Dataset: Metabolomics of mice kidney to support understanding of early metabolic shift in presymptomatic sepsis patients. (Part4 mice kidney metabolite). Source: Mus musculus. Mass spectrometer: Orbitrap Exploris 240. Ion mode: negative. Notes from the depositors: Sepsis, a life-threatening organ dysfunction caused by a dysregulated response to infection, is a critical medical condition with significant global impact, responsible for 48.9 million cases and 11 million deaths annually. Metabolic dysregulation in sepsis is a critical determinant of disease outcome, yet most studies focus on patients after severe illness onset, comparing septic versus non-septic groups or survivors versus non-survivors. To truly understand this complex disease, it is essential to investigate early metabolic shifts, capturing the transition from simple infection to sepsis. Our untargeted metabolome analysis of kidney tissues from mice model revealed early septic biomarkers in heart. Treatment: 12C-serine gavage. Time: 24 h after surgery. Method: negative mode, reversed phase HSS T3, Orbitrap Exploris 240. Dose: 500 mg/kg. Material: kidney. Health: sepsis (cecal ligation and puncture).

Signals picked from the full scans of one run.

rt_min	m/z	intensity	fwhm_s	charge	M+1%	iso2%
5.53	241.083	6.2e6	3	1	10	-
5.53	355.076	3.9e6	3	1	13	2
5.53	287.089	3.9e6	3	1	13	-
5.53	513.129	7.6e5	3	1	28	-
5.55	436.118	1.1e6	3	1	35	-
5.57	164.072	3.1e6	3	1	11	-
5.57	428.068	2.9e6	3	1	38	7
5.57	231.932	2.7e6	6	-	-	-
5.57	187.942	2.1e6	6	-	-	-
5.57	68.996	2.0e6	29	1	1	-
5.57	474.073	1.2e6	3	1	21	-
5.57	593.147	1.1e6	3	1	32	-
5.57	310.002	7.8e5	4	1	13	4
5.57	547.141	5.7e5	3	1	43	-
5.57	89.024	5.7e5	52	-	-	-
5.57	299.973	5.5e5	4	-	-	-
5.58	186.077	6.8e6	3	1	9	-
5.59	279.109	5.6e6	3	1	12	2
5.59	247.112	2.8e6	3	1	10	-
5.59	210.026	9.0e5	3	1	6	10
5.59	393.101	8.2e5	3	1	17	-
5.60	308.994	7.3e5	5	-	-	-
5.61	145.931	1.2e6	6	-	-	-
5.62	135.902	6.7e5	12	1	2	32
5.62	178.978	5.6e5	12	1	4	-
5.63	225.897	7.0e5	11	-	-	-
5.64	206.973	6.2e5	12	-	-	-
5.64	201.124	6.1e5	3	1	10	-
5.66	293.114	5.8e5	3	1	16	-
5.68	279.135	1.6e6	3	1	15	-
5.69	217.119	3.6e6	3	1	10	-
5.71	246.098	9.9e5	3	1	10	-
5.73	244.130	1.2e6	3	1	11	-
5.75	131.035	1.8e6	3	1	5	-
5.77	232.119	6.9e5	3	1	12	-
5.79	218.103	2.6e7	3	1	9	1
5.79	437.214	1.0e7	3	1	20	4
5.79	112.986	6.5e6	5	1	2	1
5.79	332.096	5.2e6	3	1	12	2
5.79	258.146	2.6e6	3	1	13	-
5.79	306.992	1.8e6	3	-	-	-
5.79	490.126	1.6e6	3	1	34	-
5.79	88.040	1.3e6	3	-	-	-
5.79	342.968	9.4e5	3	-	-	-
5.79	271.015	8.2e5	4	-	-	-
5.79	202.079	6.1e5	3	1	15	-
5.79	526.102	6.0e5	3	-	-	-
5.79	344.965	5.9e5	3	-	-	-
5.79	308.989	5.6e5	3	-	-	-
5.80	230.997	3.6e6	4	1	8	4
5.80	235.109	8.0e5	3	1	11	-
5.80	308.000	5.4e5	3	-	-	-
5.80	343.976	5.4e5	3	1	13	63
5.81	146.939	8.1e5	24	-	-	-
5.81	382.101	5.5e5	3	1	13	-
5.83	187.109	1.3e6	3	1	7	-
5.85	221.093	8.0e5	3	1	14	-
5.86	325.989	5.6e5	3	-	-	-
5.87	201.124	7.4e6	3	1	10	-
5.87	200.986	2.1e6	4	1	7	5
5.87	346.047	9.6e5	3	1	12	-
5.87	336.018	7.5e5	3	1	11	32
5.89	231.135	4.2e6	3	1	11	-
5.93	172.991	7.5e6	3	1	6	4
5.95	135.902	5.6e5	19	-	-	-
5.95	225.897	5.3e5	19	1	4	-
5.96	229.156	3.3e6	3	1	11	-
5.97	146.939	7.3e5	25	-	-	-
5.98	259.130	3.8e6	3	1	11	-
5.99	187.061	1.2e6	3	1	8	-
6.00	186.077	1.1e6	4	1	9	-
6.01	245.114	1.3e6	3	1	11	-
6.01	227.104	1.2e6	3	1	10	-
6.02	230.997	2.9e6	4	1	7	4
6.05	129.056	9.4e5	3	1	6	-
6.06	293.151	1.3e6	3	1	16	-
6.06	233.096	8.1e5	3	1	9	-
6.07	251.104	2.2e6	3	1	13	-
6.07	467.263	6.8e5	3	1	25	-
6.08	329.031	1.7e6	3	1	10	13
6.09	278.115	1.4e6	3	1	14	-
6.11	330.203	3.0e6	3	1	15	-
6.11	204.030	8.5e5	3	1	11	-
6.11	292.130	6.5e5	3	1	17	-
6.12	221.093	6.3e5	3	1	13	-
6.13	156.067	3.4e6	3	1	8	-
6.13	261.128	2.2e6	3	1	12	3
6.13	233.103	1.3e6	5	1	10	-
6.13	288.157	7.5e5	3	1	15	-
6.15	188.093	1.4e7	3	1	9	1
6.15	116.035	2.5e6	3	1	5	-
6.15	377.193	2.1e6	3	1	19	-
6.15	302.086	5.7e5	3	1	13	-
6.16	229.156	5.3e6	6	1	12	-
6.16	68.996	1.7e6	19	-	-	-
6.16	418.256	1.2e6	3	1	23	-
6.16	203.082	8.2e5	3	1	9	-
6.17	293.151	1.2e6	3	1	17	-
6.18	248.060	1.0e6	3	1	11	-
6.19	190.054	1.4e6	3	1	6	-
6.20	265.119	5.9e6	3	1	13	-
6.20	235.109	4.0e6	3	1	13	-
6.20	129.056	2.6e6	3	1	8	-
6.22	158.082	1.6e6	3	1	8	-
6.23	308.099	1.2e6	3	1	12	-
6.23	242.049	9.4e5	3	1	11	-
6.26	293.114	2.4e6	3	1	16	-
6.26	261.128	1.6e6	3	1	11	4
6.27	220.065	7.2e5	3	1	8	-
6.28	145.051	7.8e5	3	-	-	-
6.29	279.099	5.7e5	3	1	13	-
6.31	158.082	5.8e6	3	1	8	-
6.32	229.156	2.6e7	3	1	12	1
6.32	459.319	3.2e6	3	1	22	-
6.32	374.078	1.7e6	3	1	18	-
6.32	388.245	1.0e6	3	1	22	-
6.32	364.049	9.2e5	3	1	14	31
6.32	558.236	9.0e5	3	1	30	-
6.32	548.207	8.3e5	3	1	32	33
6.32	487.162	6.8e5	3	1	25	-
6.32	366.214	5.9e5	3	-	-	-
6.36	145.931	7.5e5	61	-	-	-
6.36	228.088	5.8e5	3	1	11	-
6.36	89.024	5.3e5	32	-	-	-
6.37	260.150	7.2e5	3	-	-	-
6.38	263.140	1.4e6	3	1	15	-
6.39	364.188	1.3e6	3	1	19	11
6.41	619.274	5.8e5	3	1	30	-
6.42	261.128	1.2e6	3	-	-	-
6.43	175.061	1.8e6	3	1	7	-
6.44	178.051	3.3e6	3	1	10	-
6.44	293.151	1.8e6	3	1	16	-
6.44	89.024	5.5e5	27	-	-	-
6.46	232.119	4.2e6	3	1	10	-
6.46	146.082	2.1e6	3	1	6	-
6.46	68.996	1.8e6	15	1	1	-
6.46	158.082	5.9e5	3	-	-	-
6.47	246.992	1.4e6	3	1	7	4
6.48	243.171	5.1e6	3	1	12	-
6.50	261.128	3.2e6	3	1	11	-
6.50	456.294	9.1e5	3	1	18	-
6.52	263.140	1.1e7	3	1	15	1
6.52	230.997	2.0e6	3	1	7	-
6.52	527.288	1.5e6	2	-	-	-
6.52	614.316	1.1e6	3	1	30	7
6.52	408.063	9.0e5	3	1	20	-
6.52	525.276	5.5e5	3	1	29	-
6.54	319.140	5.6e6	3	1	15	-
6.54	433.133	9.2e5	3	1	19	-
6.54	785.898	8.8e5	3	2	79	-
6.54	655.416	6.9e5	3	1	39	-
6.55	415.155	1.6e6	4	1	18	4
6.55	379.161	8.4e5	3	1	19	-
6.55	343.199	6.6e5	3	1	15	-
6.55	493.154	5.6e5	3	1	23	-
6.58	330.204	1.2e6	3	1	17	-
6.58	187.007	1.2e6	3	-	-	-
6.58	302.151	8.3e5	3	1	15	-
6.59	327.135	8.4e5	3	1	15	-
6.59	316.188	6.4e5	3	1	16	-
6.60	243.171	1.8e7	3	1	13	1
6.60	487.350	4.5e6	3	1	27	-
6.60	388.094	1.6e6	3	1	16	-
6.60	588.398	8.2e5	3	1	36	-
6.60	378.065	6.0e5	3	1	17	34
6.61	300.193	9.9e5	3	1	16	-
6.61	371.266	5.9e5	3	1	20	-
6.61	286.177	5.7e5	3	1	16	-
6.62	189.113	1.5e6	3	-	-	-
6.62	436.245	9.2e5	2	1	23	-
6.62	399.273	6.9e5	3	1	21	-
6.63	192.067	2.0e7	3	1	11	-
6.63	74.025	2.0e6	3	-	-	-
6.63	68.996	1.9e6	56	-	-	-
6.63	203.092	1.8e6	3	1	8	-
6.63	705.407	5.5e5	3	1	33	34
6.64	385.140	1.9e6	3	-	-	-
6.64	222.081	1.1e6	3	-	-	-
6.64	259.130	8.4e5	3	1	10	-
6.65	316.188	8.6e5	3	1	18	-
6.66	404.193	1.8e6	3	1	18	5
6.66	514.325	1.6e6	3	1	27	6
6.68	321.156	6.0e5	5	1	16	-
6.69	243.171	2.5e7	3	1	12	1
6.69	487.350	5.9e6	3	1	27	-
6.69	170.082	2.6e6	3	1	8	-
6.69	388.094	1.3e6	3	1	19	-
6.69	414.261	8.7e5	3	-	-	-
6.71	295.112	1.4e6	3	1	14	-
6.71	330.204	1.3e6	3	1	16	-
6.71	202.108	1.2e6	3	1	10	-
6.72	273.146	7.0e5	3	-	-	-
6.73	404.193	1.8e6	3	1	18	-
6.74	121.029	7.5e5	3	-	-	-
6.74	316.167	6.4e5	3	-	-	-
6.75	100.934	6.2e5	28	-	-	-
6.75	243.135	5.8e5	3	1	12	-
6.76	215.093	2.1e6	3	1	10	-
6.77	277.156	7.3e6	3	1	16	-
6.77	357.149	1.4e6	3	1	18	-
6.77	555.319	1.0e6	3	1	31	-
6.77	422.078	5.8e5	3	-	-	-
6.77	360.193	5.5e5	3	1	19	-
6.77	447.148	5.3e5	3	1	21	-
6.78	675.364	7.9e5	3	2	73	-
6.81	513.254	1.3e6	3	1	24	6
6.81	435.239	7.4e5	3	1	23	33
6.81	399.261	5.7e5	7	1	20	-
6.81	445.267	5.6e5	3	1	21	-
6.82	328.224	3.8e6	3	1	18	-
6.82	442.217	1.3e6	3	1	21	3
6.82	316.167	1.3e6	3	1	17	-
6.82	364.201	5.3e5	3	-	-	-
6.83	171.103	5.2e5	4	1	8	-
6.84	186.114	1.0e6	3	1	10	-
6.84	314.209	6.4e5	3	1	17	-
6.85	277.156	7.6e6	5	1	16	2
6.85	555.319	1.4e6	3	1	32	6
6.85	422.078	7.3e5	5	1	19	3
6.86	100.934	1.1e6	12	-	-	-
6.87	584.292	1.1e6	3	1	30	5
6.87	506.275	9.2e5	3	1	25	28
6.87	548.183	5.9e5	3	1	34	-
6.87	470.299	5.8e5	3	1	23	-
6.87	533.294	5.6e5	3	1	25	-
6.87	748.462	5.5e5	3	-	-	-
6.87	516.304	5.4e5	3	1	27	-
6.87	89.024	5.3e5	13	1	4	-
6.88	217.108	1.2e7	3	1	11	-
6.91	214.108	1.8e6	4	1	10	-
6.91	378.177	7.9e5	3	1	19	-
6.91	314.209	5.6e5	3	-	-	-
6.92	311.140	1.2e6	3	1	24	-
6.92	617.315	7.9e5	3	1	32	-
6.92	564.317	6.1e5	3	1	29	33
6.92	642.333	5.3e5	3	1	31	-
6.93	316.167	1.2e6	3	1	19	-
6.95	201.113	9.0e5	3	-	-	-
6.95	433.246	5.7e5	3	1	23	-
6.96	202.108	5.9e5	3	-	-	-
6.97	527.270	1.8e6	3	1	26	-
6.97	449.255	1.2e6	3	1	21	34
6.97	459.283	1.2e6	3	1	23	-
6.97	413.277	8.5e5	3	1	24	-
6.97	476.273	7.5e5	3	1	24	-
6.97	549.218	7.3e5	3	1	24	-
6.97	242.140	5.7e5	3	1	16	-
6.98	276.091	6.4e5	3	1	11	-
7.00	172.098	3.3e6	3	1	8	-
7.00	342.240	2.6e6	3	1	19	3
7.00	171.066	6.6e5	3	1	8	-
7.00	456.233	6.2e5	3	1	23	-
7.02	173.082	8.4e5	3	1	9	-
7.03	204.067	7.3e5	3	-	-	-
7.03	228.124	5.6e5	3	-	-	-
7.05	217.108	1.6e6	4	1	11	-
7.06	557.331	6.0e5	3	1	27	-
7.09	825.419	1.4e6	3	2	87	-
7.10	100.934	1.6e6	9	-	-	-
7.12	145.931	7.5e5	8	-	-	-
7.16	372.214	5.8e5	3	1	16	-
7.17	216.124	4.6e6	3	1	12	-
7.18	376.224	7.5e5	3	1	24	6
7.21	243.124	1.1e6	3	1	14	-
7.22	298.943	5.3e6	3	1	5	5
7.24	138.020	9.0e5	3	1	6	-
7.26	611.414	2.0e6	3	1	35	6
7.28	187.098	9.8e6	3	1	10	-
7.28	223.028	6.2e5	3	-	-	-
7.32	171.103	8.8e5	3	1	10	-
7.32	503.251	6.4e5	3	1	26	-
7.37	100.934	2.2e6	23	-	-	-
7.38	344.219	9.6e5	3	1	16	2
7.38	412.207	8.1e5	3	1	18	-
7.38	298.214	5.9e5	3	1	14	-
7.38	361.209	5.7e5	3	1	14	-
7.40	625.430	3.2e6	3	1	34	8
7.40	671.435	2.1e6	3	1	33	8
7.40	661.407	1.3e6	3	1	37	38
7.40	739.423	1.1e6	3	1	37	8
7.40	688.426	8.6e5	3	1	35	9
7.40	223.028	5.4e5	3	-	-	-
7.43	554.393	6.2e5	3	1	31	-
7.43	309.101	5.4e5	3	1	13	-
7.45	201.113	3.2e6	3	1	11	-
7.45	145.931	5.5e5	6	-	-	-
7.53	100.934	2.5e6	7	-	-	-
7.53	271.155	7.0e5	3	1	13	-
7.54	404.186	5.7e5	3	1	19	-
7.64	145.931	8.3e5	11	-	-	-
7.66	68.996	1.4e6	12	-	-	-
7.73	242.176	2.8e6	3	1	15	-
7.74	297.047	9.3e5	3	-	-	-
7.74	413.975	7.3e5	3	1	29	18
7.76	68.996	1.6e6	6	-	-	-
7.80	125.873	5.4e5	7	-	-	-
7.82	383.982	5.3e6	3	1	23	11
7.82	373.953	2.0e6	3	1	21	44
7.85	129.936	1.5e6	20	-	-	-
7.89	145.931	2.2e6	16	-	-	-
7.90	125.873	7.6e5	6	-	-	-
7.95	100.934	4.6e6	21	-	-	-
7.97	293.176	8.1e5	3	1	18	-
8.01	207.139	7.6e5	3	1	14	-
8.01	127.870	5.6e5	16	-	-	-
8.08	145.931	4.5e6	23	-	-	-
8.11	100.934	5.2e6	10	-	-	-
8.11	129.936	1.7e6	12	-	-	-
8.11	101.934	5.8e5	40	1	6	-
8.27	458.001	2.4e6	3	1	31	15
8.27	447.972	1.1e6	3	1	33	46
8.37	145.931	4.7e6	5	-	-	-
8.37	235.926	4.4e6	50	1	5	-
8.37	221.947	3.1e6	55	-	-	-
8.37	135.902	2.8e6	57	1	1	34
8.37	225.897	2.5e6	57	-	-	-
8.37	177.957	1.6e6	49	-	-	-
8.37	167.928	8.0e5	55	-	-	-
8.37	227.894	7.7e5	58	1	4	-
8.37	101.941	6.9e5	62	-	-	-
8.43	145.931	2.2e6	3	-	-	-
8.49	127.870	8.9e5	45	-	-	-
8.50	265.148	3.6e6	3	1	11	4
8.56	297.153	2.0e6	8	1	18	4
8.59	215.868	1.2e6	56	1	3	66
8.60	206.973	7.6e5	61	-	-	-
8.65	145.931	4.7e6	13	-	-	-
8.65	211.918	1.5e6	57	-	-	-
8.65	125.873	1.4e6	51	-	-	-
8.72	145.931	2.3e6	5	-	-	-
8.78	100.934	6.1e6	39	-	-	-
8.79	556.228	2.2e6	6	-	-	-
8.80	68.996	2.5e6	8	-	-	-
8.80	536.171	6.4e5	5	1	40	60
8.81	411.305	4.6e7	4	1	29	4
8.81	457.311	3.9e7	4	1	29	5
8.81	823.618	1.1e7	3	1	49	16
8.81	525.299	3.8e6	4	1	30	5
8.81	447.282	3.8e6	3	1	24	29
8.81	474.301	3.3e6	3	1	29	5
8.81	845.600	3.3e6	3	1	46	15
8.81	479.293	2.7e6	5	1	31	5
8.81	202.079	1.6e6	4	1	14	-
8.81	723.482	1.4e6	3	1	44	16
8.81	511.230	1.3e6	4	1	33	8
8.81	540.234	1.2e6	4	1	33	9
8.81	130.944	1.2e6	5	-	-	-
8.81	876.530	1.0e6	4	1	72	25
8.81	470.288	1.0e6	3	1	25	-
8.81	543.257	8.4e5	3	1	32	-
8.81	859.595	7.7e5	3	1	47	36
8.81	547.281	7.5e5	5	1	31	-
8.81	912.506	7.2e5	3	1	68	43
8.81	552.234	6.9e5	4	1	38	33
8.81	923.543	5.6e5	3	1	55	39
8.82	557.233	1.2e6	5	1	24	39
8.82	721.487	9.8e5	3	1	45	-
8.83	309.174	5.8e6	3	1	17	34
8.83	546.199	8.0e5	6	-	-	-
8.91	200.859	7.3e5	5	-	-	-
8.93	532.020	1.9e6	3	1	36	20
8.93	521.991	8.1e5	3	1	41	54
8.94	311.169	3.6e6	7	1	19	5
8.94	129.936	2.0e6	21	-	-	-
8.99	125.873	1.4e6	22	1	3	-
9.05	353.200	1.7e6	4	1	19	5
9.08	436.132	7.6e5	4	1	19	30
9.08	446.161	7.5e5	4	1	20	-
9.14	145.931	4.0e6	20	-	-	-
9.14	200.859	7.4e5	3	-	-	-
9.16	421.227	3.8e6	3	1	22	3
9.17	397.227	1.0e6	3	1	21	-
9.26	441.253	7.1e5	3	1	22	-
9.27	68.996	1.6e6	22	-	-	-
9.30	145.931	4.0e6	9	-	-	-
9.32	68.996	1.4e6	2	-	-	-
9.40	293.179	1.4e6	4	1	15	5
9.41	68.996	1.4e6	67	-	-	-
9.42	325.184	4.4e6	7	1	20	4
9.64	100.934	9.7e6	9	-	-	-
9.65	101.941	7.2e5	61	-	-	-
9.66	145.931	5.0e6	39	-	-	-
9.66	200.859	3.4e6	3	-	-	-
9.66	352.853	1.2e6	3	-	-	-
9.66	212.911	7.5e5	3	-	-	-
9.66	201.859	7.0e5	3	-	-	-
9.66	529.802	5.9e5	3	-	-	-
9.91	125.873	1.3e6	47	-	-	-
10.00	339.200	1.8e6	7	1	20	4
10.03	100.934	1.1e7	3	-	-	-
10.03	200.859	1.7e6	3	-	-	-
10.03	85.947	9.0e5	109	-	-	-
10.03	115.921	7.8e5	3	-	-	-
10.03	212.911	7.0e5	3	-	-	-
10.03	119.908	5.9e5	50	-	-	-
10.04	564.331	9.2e5	5	1	29	6
10.05	328.099	8.0e5	4	1	27	-
10.19	100.934	6.6e6	14	-	-	-
10.19	145.931	3.1e6	7	-	-	-
10.31	145.931	3.0e6	8	-	-	-
